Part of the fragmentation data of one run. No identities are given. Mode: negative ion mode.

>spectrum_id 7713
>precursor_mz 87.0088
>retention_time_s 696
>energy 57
"mz","Abund"
"58.0481","611"
"87.0085","999"

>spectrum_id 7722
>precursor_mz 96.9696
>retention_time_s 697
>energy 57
"mz","Abund"
"78.9590","999"
"96.9695","111"

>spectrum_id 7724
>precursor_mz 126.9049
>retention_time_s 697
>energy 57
"mz","Abund"
"89.8790","7"
"126.9049","999"

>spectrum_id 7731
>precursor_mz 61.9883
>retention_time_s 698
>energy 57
"mz","Abund"
"61.9882","999"

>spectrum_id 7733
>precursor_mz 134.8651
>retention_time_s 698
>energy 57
"mz","Abund"
"102.8656","17"
"124.8418","16"
"134.8653","999"

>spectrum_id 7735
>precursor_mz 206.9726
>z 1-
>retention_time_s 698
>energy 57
"mz","Abund"
"55.8915","77"
"63.9618","70"
"69.0115","74"
"75.0032","433"
"75.0071","83"
"78.9592","117"
"104.9170","74"
"118.9929","699"
"162.9828","999"
"206.9732","393"

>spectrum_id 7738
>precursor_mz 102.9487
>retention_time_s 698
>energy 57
"mz","Abund"
"67.2750","546"
"87.9255","999"

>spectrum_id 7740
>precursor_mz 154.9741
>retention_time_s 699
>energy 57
"mz","Abund"
"66.9945","524"
"72.0528","39"
"78.9590","145"
"96.9695","75"
"110.9843","999"
"149.8130","41"
"154.9743","151"

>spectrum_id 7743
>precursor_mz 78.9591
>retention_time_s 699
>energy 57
"mz","Abund"
"63.5538","11"
"78.9591","999"

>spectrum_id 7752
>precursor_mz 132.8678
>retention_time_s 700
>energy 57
"mz","Abund"
"56.8329","15"
"57.1935","17"
"66.2778","17"
"132.8678","999"

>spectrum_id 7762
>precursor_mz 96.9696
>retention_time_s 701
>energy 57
"mz","Abund"
"78.9590","999"
"96.9696","121"

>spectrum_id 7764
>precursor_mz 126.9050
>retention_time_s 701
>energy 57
"mz","Abund"
"126.8768","13"
"126.9049","999"
"126.9273","19"
"126.9373","6"

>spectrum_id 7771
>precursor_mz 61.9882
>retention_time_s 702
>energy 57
"mz","Abund"
"61.9882","999"

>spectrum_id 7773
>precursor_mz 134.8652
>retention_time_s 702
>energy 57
"mz","Abund"
"104.3642","22"
"120.0307","22"
"120.6231","22"
"134.8652","999"

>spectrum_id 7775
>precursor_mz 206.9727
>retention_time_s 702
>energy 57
"mz","Abund"
"75.0033","370"
"78.9589","145"
"118.9929","705"
"162.9828","999"
"177.1426","54"
"182.9735","58"
"206.9721","404"

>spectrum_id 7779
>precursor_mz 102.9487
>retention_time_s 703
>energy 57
"mz","Abund"
"54.7253","328"
"64.6653","355"
"79.3645","312"
"87.9254","999"
"100.2371","425"

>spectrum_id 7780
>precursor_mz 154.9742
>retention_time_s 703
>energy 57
"mz","Abund"
"53.9135","49"
"66.9945","650"
"76.8811","47"
"78.9590","208"
"96.9697","53"
"110.9844","999"
"154.9742","163"

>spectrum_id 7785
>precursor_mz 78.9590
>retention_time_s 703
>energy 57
"mz","Abund"
"74.3000","10"
"78.9591","999"

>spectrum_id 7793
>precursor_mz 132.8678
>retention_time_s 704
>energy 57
"mz","Abund"
"52.4455","24"
"92.7239","27"
"93.5829","31"
"110.7625","26"
"118.1465","24"
"128.7113","21"
"132.8678","999"

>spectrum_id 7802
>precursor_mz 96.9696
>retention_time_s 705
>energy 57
"mz","Abund"
"78.9590","999"
"96.9696","130"

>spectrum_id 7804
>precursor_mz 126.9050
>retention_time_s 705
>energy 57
"mz","Abund"
"126.9050","999"
"126.9306","19"

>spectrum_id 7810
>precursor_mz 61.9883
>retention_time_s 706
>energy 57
"mz","Abund"
"61.9882","999"

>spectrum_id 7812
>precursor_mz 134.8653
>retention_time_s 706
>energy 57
"mz","Abund"
"64.3443","21"
"75.8063","32"
"116.9123","26"
"134.8652","999"

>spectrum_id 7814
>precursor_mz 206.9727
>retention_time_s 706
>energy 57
"mz","Abund"
"75.0032","305"
"78.9589","122"
"118.9929","679"
"162.9828","999"
"206.9718","428"

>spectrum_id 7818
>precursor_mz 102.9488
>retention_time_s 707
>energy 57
"mz","Abund"
"70.0435","441"
"79.8810","472"
"87.9251","999"

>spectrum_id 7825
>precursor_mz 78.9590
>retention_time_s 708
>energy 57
"mz","Abund"
"63.9625","10"
"78.9590","999"

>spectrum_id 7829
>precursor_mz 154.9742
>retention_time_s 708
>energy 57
"mz","Abund"
"66.9945","581"
"78.9590","176"
"96.9695","82"
"110.9844","999"
"154.9742","149"

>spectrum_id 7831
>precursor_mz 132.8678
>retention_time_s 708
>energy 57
"mz","Abund"
"52.3116","21"
"56.6641","19"
"132.8678","999"

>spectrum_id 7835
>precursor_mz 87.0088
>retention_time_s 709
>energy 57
"mz","Abund"
"84.5924","772"
"87.0083","999"

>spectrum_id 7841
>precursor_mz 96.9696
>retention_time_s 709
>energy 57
"mz","Abund"
"78.9590","999"
"96.9696","117"

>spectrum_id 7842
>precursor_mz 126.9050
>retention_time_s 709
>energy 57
"mz","Abund"
"126.8775","11"
"126.9049","999"
"126.9272","18"
"126.9368","8"

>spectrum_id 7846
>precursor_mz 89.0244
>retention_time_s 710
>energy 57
"mz","Abund"
"55.1612","46"
"89.0244","999"

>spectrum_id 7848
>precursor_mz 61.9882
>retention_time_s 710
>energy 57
"mz","Abund"
"61.9882","999"

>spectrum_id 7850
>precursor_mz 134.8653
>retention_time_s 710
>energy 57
"mz","Abund"
"56.9878","15"
"57.3167","20"
"134.8652","999"

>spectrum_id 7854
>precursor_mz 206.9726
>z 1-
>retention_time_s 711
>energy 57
"mz","Abund"
"58.8948","62"
"75.0031","292"
"78.9590","81"
"81.9886","68"
"118.9929","660"
"162.9827","999"
"206.9722","550"

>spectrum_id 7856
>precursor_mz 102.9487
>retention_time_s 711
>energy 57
"mz","Abund"
"53.6151","506"
"56.3188","476"
"68.6045","537"
"73.8299","463"
"78.5655","658"
"87.9251","999"
"93.0969","577"
"98.5628","473"

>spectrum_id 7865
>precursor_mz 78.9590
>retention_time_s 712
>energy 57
"mz","Abund"
"78.9590","999"

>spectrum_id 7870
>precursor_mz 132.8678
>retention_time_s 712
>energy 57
"mz","Abund"
"59.3632","20"
"76.3775","18"
"93.5896","25"
"113.7902","19"
"132.8678","999"

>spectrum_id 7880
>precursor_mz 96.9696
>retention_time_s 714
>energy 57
"mz","Abund"
"78.9590","999"
"96.9696","115"

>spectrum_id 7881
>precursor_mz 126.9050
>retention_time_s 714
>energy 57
"mz","Abund"
"120.0099","8"
"126.9049","999"

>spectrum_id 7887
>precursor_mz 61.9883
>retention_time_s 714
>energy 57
"mz","Abund"
"61.9882","999"

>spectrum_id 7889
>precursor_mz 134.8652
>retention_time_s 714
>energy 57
"mz","Abund"
"87.3019","21"
"118.4425","22"
"125.0271","20"
"134.8653","999"

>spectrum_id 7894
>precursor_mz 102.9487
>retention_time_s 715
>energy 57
"mz","Abund"
"50.9825","525"
"77.4178","661"
"87.9253","999"

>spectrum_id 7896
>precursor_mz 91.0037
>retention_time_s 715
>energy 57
"mz","Abund"
"59.9660","999"
"79.6958","957"
"89.1968","939"

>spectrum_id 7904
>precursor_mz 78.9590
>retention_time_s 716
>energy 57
"mz","Abund"
"62.9640","10"
"78.9591","999"

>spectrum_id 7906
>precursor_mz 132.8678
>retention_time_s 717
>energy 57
"mz","Abund"
"52.8556","17"
"54.1354","21"
"54.3693","26"
"61.6498","20"
"87.0562","21"
"89.6199","23"
"92.4686","22"
"132.8678","999"

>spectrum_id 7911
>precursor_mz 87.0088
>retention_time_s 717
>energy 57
"mz","Abund"
"83.9940","818"
"87.0088","999"

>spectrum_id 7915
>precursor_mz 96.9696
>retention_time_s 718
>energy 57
"mz","Abund"
"78.9591","999"
"96.9696","129"

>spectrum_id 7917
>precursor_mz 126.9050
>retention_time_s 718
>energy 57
"mz","Abund"
"89.0477","6"
"126.9049","999"

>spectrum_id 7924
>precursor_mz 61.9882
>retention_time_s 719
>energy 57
"mz","Abund"
"61.9882","999"

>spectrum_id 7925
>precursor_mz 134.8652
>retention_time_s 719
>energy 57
"mz","Abund"
"51.5739","15"
"54.3502","16"
"67.6001","16"
"77.5894","14"
"79.9909","17"
"87.4043","16"
"89.2690","16"
"99.4807","18"
"124.6455","16"
"134.8653","999"

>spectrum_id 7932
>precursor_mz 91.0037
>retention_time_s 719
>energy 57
"mz","Abund"
"53.4631","984"
"58.6450","850"
"62.6184","834"
"83.9902","999"

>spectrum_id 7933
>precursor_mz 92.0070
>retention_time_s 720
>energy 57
"mz","Abund"
"91.4967","999"

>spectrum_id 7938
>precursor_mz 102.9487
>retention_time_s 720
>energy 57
"mz","Abund"
"50.8857","465"
"54.8724","427"
"70.9100","451"
"79.2088","491"
"87.9255","999"

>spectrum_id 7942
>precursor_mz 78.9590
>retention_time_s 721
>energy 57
"mz","Abund"
"51.3377","10"
"78.9590","999"

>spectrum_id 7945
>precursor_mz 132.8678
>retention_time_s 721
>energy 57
"mz","Abund"
"64.9218","18"
"65.4511","18"
"73.1727","22"
"127.4639","20"
"132.8678","999"

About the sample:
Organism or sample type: Homo sapiens
MS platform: Thermo Q Exactive HF hybrid Orbitrap
Study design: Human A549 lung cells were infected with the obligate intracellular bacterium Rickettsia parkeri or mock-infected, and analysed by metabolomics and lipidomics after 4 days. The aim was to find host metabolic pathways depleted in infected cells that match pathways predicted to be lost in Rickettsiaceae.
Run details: strain: A549; material: A549 cells; time: 4 days; treatment: mock infection (DMEM only); genotype: Human
Dataset: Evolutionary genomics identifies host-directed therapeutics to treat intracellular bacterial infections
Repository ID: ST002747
